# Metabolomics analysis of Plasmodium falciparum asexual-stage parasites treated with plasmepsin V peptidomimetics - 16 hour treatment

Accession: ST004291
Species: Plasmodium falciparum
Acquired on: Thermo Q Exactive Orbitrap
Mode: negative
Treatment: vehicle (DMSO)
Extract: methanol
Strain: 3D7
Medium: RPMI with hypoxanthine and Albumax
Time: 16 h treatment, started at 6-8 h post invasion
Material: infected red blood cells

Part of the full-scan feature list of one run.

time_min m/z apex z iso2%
3.70 325.185 2.0e6 1 -
3.70 790.553 1.3e6 1 -
3.70 339.200 1.2e6 1 -
3.70 524.377 5.4e5 - -
3.70 831.502 4.6e5 - -
3.71 346.222 6.9e5 2 -
3.71 379.753 5.2e5 2 -
3.73 265.148 6.8e6 1 5
3.73 311.169 2.2e6 1 -
3.73 297.153 7.3e5 1 -
3.73 717.484 4.8e5 1 -
3.74 311.296 7.6e5 1 -
3.74 772.529 3.1e5 - -
3.78 283.264 2.5e7 1 2
3.78 774.544 8.8e5 - -
3.78 776.562 7.9e5 - -
3.79 281.249 6.6e6 1 -
3.79 748.531 1.3e6 - -
3.79 303.233 3.9e5 - -
3.79 329.249 3.3e5 - -
3.82 644.600 2.5e6 1 -
3.82 766.540 1.6e6 - -
3.82 764.523 1.6e6 1 -
3.82 279.233 1.3e6 1 -
3.82 778.579 7.4e5 1 -
3.82 746.514 6.3e5 - -
3.82 277.217 3.6e5 - -
3.82 267.233 3.3e5 - -
3.82 619.588 3.0e5 - -
3.82 538.518 2.9e5 - -
3.84 255.233 1.8e7 1 2
3.84 750.548 2.5e6 1 21
3.84 269.249 1.6e6 1 -
3.84 536.505 1.3e6 - -
3.84 722.516 1.2e6 - -
3.84 762.514 1.2e6 1 -
3.84 241.218 8.0e5 - -
3.85 253.217 9.0e5 1 -
3.85 742.541 8.9e5 - -
3.87 738.509 2.3e6 - -
3.87 866.558 3.9e5 1 -
3.88 227.202 1.3e6 1 -
3.88 794.559 7.6e5 - -
3.88 767.545 6.8e5 1 -
3.88 744.556 5.2e5 - -
3.90 646.615 6.3e6 1 18
3.90 618.585 6.0e5 - -
3.90 537.508 5.2e5 - -
3.90 870.590 4.7e5 1 -
3.90 743.545 4.5e5 - -
3.90 620.600 4.2e5 1 -
3.90 700.534 3.5e5 - -
3.91 820.573 3.8e6 1 -
3.91 716.526 2.5e6 1 12
3.91 844.573 1.1e6 1 -
3.91 564.537 4.5e5 - -
3.91 736.489 3.7e5 - -
3.93 199.171 1.0e6 1 -
3.93 740.519 1.0e6 - -
3.93 848.604 6.1e5 - -
3.94 818.558 3.4e6 1 -
3.94 293.176 3.1e6 1 -
3.94 842.559 1.4e6 1 -
3.94 714.513 1.0e6 - -
3.94 846.588 9.9e5 1 -
3.94 792.546 5.1e5 1 -
3.94 649.632 3.5e5 - -
3.96 777.568 3.8e5 - -
3.96 795.563 3.5e5 - -
3.96 724.524 3.5e5 1 -
3.96 868.573 3.5e5 - -
3.99 904.555 5.8e5 1 10
3.99 749.538 5.7e5 - -
3.99 874.678 5.5e5 - -
4.00 822.581 6.4e5 1 -
4.00 715.519 4.3e5 - -
4.00 926.539 3.5e5 - -
4.05 171.139 7.2e5 1 -
4.05 902.541 4.9e5 1 -
4.08 873.674 9.7e5 - -
4.10 763.566 2.1e6 - -
4.10 336.327 5.3e5 1 -
4.10 761.548 3.5e5 - -
4.13 157.124 6.8e6 1 -
4.13 735.532 3.8e5 - -
4.19 205.160 6.7e5 1 -
4.19 764.570 6.5e5 1 -
4.28 143.108 2.7e6 1 -
4.31 343.130 3.7e5 - -
4.34 208.062 2.6e6 1 -
4.36 164.072 2.9e5 - -
4.37 224.093 1.4e6 1 -
4.37 582.342 6.8e5 1 -
4.37 391.285 6.2e5 1 -
4.37 460.329 3.4e5 - -
4.37 668.340 2.9e5 1 -
4.39 100.986 9.0e6 - -
4.39 584.357 2.2e6 1 7
4.39 284.114 6.0e5 1 -
4.39 580.326 3.6e5 1 -
4.39 486.344 3.3e5 - -
4.40 478.294 5.9e5 1 -
4.42 500.278 4.1e5 1 14
4.43 556.326 2.1e6 1 7
4.43 452.281 5.4e5 1 -
4.50 313.120 3.8e6 1 1
4.50 129.092 1.3e6 1 -
4.50 255.114 8.5e5 1 -
4.50 268.083 5.4e5 1 -
4.50 331.130 4.7e5 1 -
4.50 335.101 4.5e5 1 -
4.54 100.986 9.1e6 - -
4.60 713.475 1.3e6 1 34
4.60 237.125 7.6e5 - -
4.60 267.114 4.3e5 - -
4.62 178.051 3.5e6 1 -
4.62 677.499 3.3e6 1 11
4.62 739.500 2.5e6 1 14
4.62 254.104 1.4e6 - -
4.62 134.061 7.8e5 - -
4.62 171.103 3.2e5 - -
4.63 115.076 2.7e6 1 -
4.63 240.088 1.2e6 - -
4.63 761.481 3.9e5 - -
4.63 193.051 3.0e5 - -
4.63 407.281 2.9e5 - -
4.63 173.118 2.9e5 - -
4.65 451.329 2.8e7 1 4
4.65 513.329 1.6e7 1 8
4.65 100.986 1.1e7 - -
4.65 487.306 5.3e6 1 32
4.65 238.072 2.3e6 1 -
4.65 233.103 1.1e6 - -
4.65 473.311 9.8e5 1 -
4.65 298.190 6.3e5 - -
4.65 180.067 5.3e5 - -
4.65 210.077 5.2e5 - -
4.65 306.077 5.1e5 - -
4.65 317.114 4.3e5 - -
4.65 535.311 4.2e5 - -
4.65 256.083 4.0e5 - -
4.65 495.292 3.9e5 - -
4.66 225.161 1.1e7 1 1
4.66 371.219 9.8e5 - -
4.66 391.151 7.5e5 - -
4.66 185.106 6.3e5 - -
4.66 152.072 4.0e5 - -
4.68 145.984 1.0e6 - -
4.74 228.908 2.9e5 - -
4.76 122.968 2.3e7 - -
4.76 100.986 1.4e7 - -
4.76 356.904 1.5e6 - -
4.76 250.940 6.1e5 - -
4.77 165.019 4.1e5 - -
4.79 188.957 3.5e5 - -
4.80 296.908 4.9e5 - -
4.82 100.986 1.4e7 - -
4.82 440.888 1.1e6 - -
4.83 228.932 3.8e7 1 -
4.83 400.868 1.7e7 - -
4.83 507.835 3.1e5 - -
4.85 188.939 4.1e7 - -
4.87 272.922 3.4e6 - -
4.87 378.886 2.3e6 - -
4.87 96.988 6.3e5 - -
4.88 389.877 5.0e5 - -
4.90 268.924 3.3e6 - -
4.90 189.943 1.1e6 - -
4.90 1014.674 4.1e5 - -
4.91 334.896 1.8e7 1 -
4.91 367.882 3.6e6 - -
4.91 295.907 9.0e5 - -
4.91 230.936 5.9e5 - -
4.93 313.918 3.4e5 - -
4.93 164.035 3.4e5 - -
4.94 185.971 3.4e5 - -
4.96 123.971 3.2e5 - -
4.97 294.904 2.2e7 - -
4.97 484.850 2.0e6 - -
4.97 190.944 5.7e5 - -
4.97 402.872 4.2e5 - -
4.97 188.925 3.0e5 - -
4.99 347.886 5.1e6 - -
5.01 312.914 7.7e6 - -
5.01 506.832 3.8e6 - -
5.02 440.861 5.1e6 - -
5.04 546.823 1.4e6 - -
5.04 336.899 5.4e5 - -
5.05 401.871 9.1e5 - -
5.08 590.815 4.0e5 - -
5.08 348.888 3.6e5 - -
5.08 188.922 3.5e5 - -
5.13 462.869 6.0e5 - -
5.15 162.960 9.1e6 1 1
5.16 314.900 5.9e5 - -
5.18 207.954 4.7e5 - -
5.18 453.850 3.5e5 - -
5.21 100.986 1.3e7 - -
5.21 441.864 3.0e5 - -
5.22 824.727 2.1e6 - -
5.24 368.384 4.0e5 - -
5.32 246.943 8.0e5 - -
5.35 612.798 3.4e6 - -
5.37 802.743 3.6e5 - -
5.43 526.834 2.9e5 - -
5.46 908.709 4.1e5 - -
5.48 100.986 1.2e7 - -
5.55 568.834 2.9e5 - -
5.59 348.388 5.7e5 - -
5.63 401.370 4.2e5 - -
5.65 431.868 3.2e5 - -
5.66 100.986 1.2e7 - -
5.87 100.986 1.1e7 - -
5.93 100.986 1.1e7 - -
5.98 208.954 3.0e5 - -
5.98 138.056 3.0e5 - -
6.01 791.744 4.1e5 - -
6.01 654.789 3.7e5 - -
6.03 176.976 4.9e5 - -
6.04 242.948 4.1e5 - -
6.07 930.692 1.1e6 - -
6.07 559.815 6.6e5 - -
6.25 121.030 6.4e5 1 -
6.27 632.795 5.3e5 - -
6.33 100.986 1.0e7 - -
6.42 115.001 7.5e5 - -
6.42 844.728 4.0e5 - -
6.44 665.780 6.4e5 1 -
6.44 685.779 5.9e5 - -
6.46 526.832 3.1e5 - -
6.79 100.986 8.4e6 - -
6.86 875.687 6.5e5 - -
6.97 877.706 3.2e5 - -
7.08 1036.656 4.1e5 - -
7.08 683.442 3.0e5 - -
7.10 100.986 9.0e6 - -
7.11 579.812 6.3e5 1 -
7.15 771.746 4.3e5 - -
7.18 718.762 9.9e5 1 -
7.18 738.760 4.9e5 - -
7.44 325.185 3.2e5 - -
7.45 311.169 3.7e5 1 -
7.45 151.015 3.1e5 - -
7.49 177.092 3.2e5 - -
7.50 876.692 3.7e5 - -
7.52 149.995 8.5e5 1 -
7.57 154.088 8.9e5 - -
7.57 114.936 5.7e5 - -
7.57 221.082 5.3e5 - -
7.57 136.999 3.0e5 - -
7.58 143.108 1.9e6 - -
7.58 293.176 1.2e6 1 -
7.58 109.004 6.8e5 - -
7.58 91.022 6.1e5 - -
7.60 193.051 2.7e6 - -
7.60 115.076 1.8e6 - -
7.60 556.326 8.9e5 1 -
7.60 248.080 6.6e5 2 -
7.60 110.025 5.7e5 - -
7.60 183.103 5.7e5 - -
7.60 584.357 5.4e5 1 -
7.60 478.294 4.9e5 - -
7.60 116.935 4.5e5 - -
7.60 241.072 4.3e5 - -
7.60 171.103 4.2e5 - -
7.60 385.234 3.9e5 - -
7.60 254.104 3.4e5 - -
7.60 599.321 2.9e5 - -
7.61 225.161 1.3e8 1 1
7.61 451.329 1.2e8 1 4
7.61 513.329 7.5e7 1 6
7.61 739.499 3.4e7 1 10
7.61 677.499 3.4e7 1 11
7.61 473.311 8.5e6 1 4
7.61 761.483 4.9e6 1 12
7.61 527.345 4.4e6 1 -
7.61 487.306 4.0e6 1 26
7.61 535.311 4.0e6 1 -
7.61 313.120 3.4e6 1 -
7.61 495.293 2.5e6 1 -
7.61 237.125 2.3e6 1 -
7.61 557.294 1.8e6 1 -
7.61 753.517 1.7e6 1 -
7.61 391.285 1.5e6 - -
7.61 171.066 1.5e6 - -
7.61 238.072 1.3e6 - -
7.61 579.276 1.2e6 1 -
7.61 452.279 9.2e5 - -
7.61 619.296 9.2e5 1 -
7.61 517.274 7.7e5 1 -
7.61 342.141 6.6e5 2 -
7.61 352.065 6.4e5 - -
7.61 240.088 6.1e5 - -
7.61 597.312 5.9e5 - -
7.61 338.246 5.3e5 - -
7.61 641.276 5.2e5 - -
7.61 663.259 5.1e5 - -
7.61 601.257 5.1e5 - -
7.61 157.087 4.9e5 - -
7.61 203.093 4.4e5 - -
7.61 159.103 4.4e5 - -
7.61 185.082 4.3e5 - -
7.61 823.482 4.0e5 - -
7.61 169.087 3.8e5 - -
7.61 199.098 3.7e5 - -
7.63 121.030 3.5e7 1 2
7.63 353.049 2.9e7 1 4
7.63 667.424 4.3e6 2 -
7.63 699.481 4.2e6 1 10
7.63 233.103 3.4e6 - -
7.63 101.061 3.1e6 - -
7.63 152.072 3.0e6 - -
7.63 783.464 2.0e6 1 -
7.63 210.077 1.5e6 - -
7.63 208.062 1.1e6 - -
7.63 845.466 1.1e6 1 -
7.63 224.166 1.0e6 - -
7.63 375.031 9.6e5 - -
7.63 411.274 9.5e5 - -
7.63 157.051 8.0e5 - -
7.63 805.447 7.9e5 - -
7.63 721.460 7.5e5 - -
7.63 528.267 7.3e5 - -
7.63 143.071 7.0e5 - -
7.63 137.048 6.3e5 - -
7.63 134.047 5.8e5 - -
7.63 668.928 5.6e5 - -
7.63 867.446 5.4e5 1 -
7.63 133.087 5.0e5 - -
7.63 654.916 4.3e5 - -
7.63 241.144 4.2e5 - -
7.63 226.109 4.1e5 - -
7.63 415.024 3.9e5 - -
7.63 129.056 3.8e5 - -
7.63 187.098 3.7e5 - -
7.63 227.129 3.6e5 - -
7.63 255.114 3.4e5 - -
7.63 159.067 3.3e5 - -
7.63 951.430 3.2e5 - -
7.63 929.445 3.2e5 - -
7.63 653.408 3.1e5 - -
7.64 138.056 2.0e7 1 -
7.64 204.028 7.1e5 - -
7.64 143.035 4.3e5 - -
7.64 136.041 3.7e5 - -
7.64 236.614 3.1e5 - -
7.64 170.082 3.0e5 - -
7.64 306.077 3.0e5 - -
7.66 100.986 1.0e7 - -
7.66 380.257 3.5e5 - -
7.74 188.969 3.0e5 - -
7.77 347.886 4.2e6 - -
7.80 100.986 1.1e7 - -
7.80 1014.674 3.9e5 - -
7.83 579.812 5.9e5 - -
7.85 559.815 5.8e5 - -
7.86 484.850 1.6e6 - -
7.86 168.067 5.7e5 1 -
7.88 313.918 3.1e5 - -
7.91 96.988 5.6e5 - -
7.92 356.904 1.2e6 - -
7.92 440.888 9.0e5 - -
7.92 250.940 5.0e5 - -
7.92 348.388 4.6e5 - -
7.99 334.896 1.4e7 1 -
7.99 930.692 9.9e5 - -
8.00 368.384 3.5e5 - -
8.02 190.944 5.0e5 - -
8.03 188.939 3.3e7 - -
8.03 100.986 1.2e7 - -
8.03 367.882 3.2e6 - -
8.03 228.956 5.2e5 - -
8.05 401.871 7.7e5 - -
8.05 908.709 4.2e5 - -
8.05 654.789 3.4e5 - -
8.10 440.861 3.9e6 - -
8.10 612.798 3.0e6 - -
8.10 824.727 2.0e6 1 -
8.10 229.935 8.2e5 - -
8.10 665.780 6.4e5 - -
8.10 738.760 5.1e5 - -
8.10 314.900 5.1e5 - -
8.13 122.968 1.9e7 1 -
8.13 294.904 1.7e7 - -
8.13 312.914 6.0e6 - -
8.13 272.922 2.7e6 - -
8.13 378.886 1.8e6 - -
8.16 401.370 3.6e5 - -
8.19 718.763 9.1e5 - -
8.21 632.795 4.0e5 - -
8.22 186.056 8.8e5 1 -
8.25 206.950 1.2e7 - -
8.25 142.066 3.3e5 1 -
8.27 296.908 3.5e5 - -
8.29 348.888 3.1e5 - -
8.30 188.969 2.9e5 - -
8.32 400.868 1.3e7 - -
8.33 228.932 2.9e7 - -
8.33 100.986 1.2e7 - -
8.33 189.943 9.2e5 - -
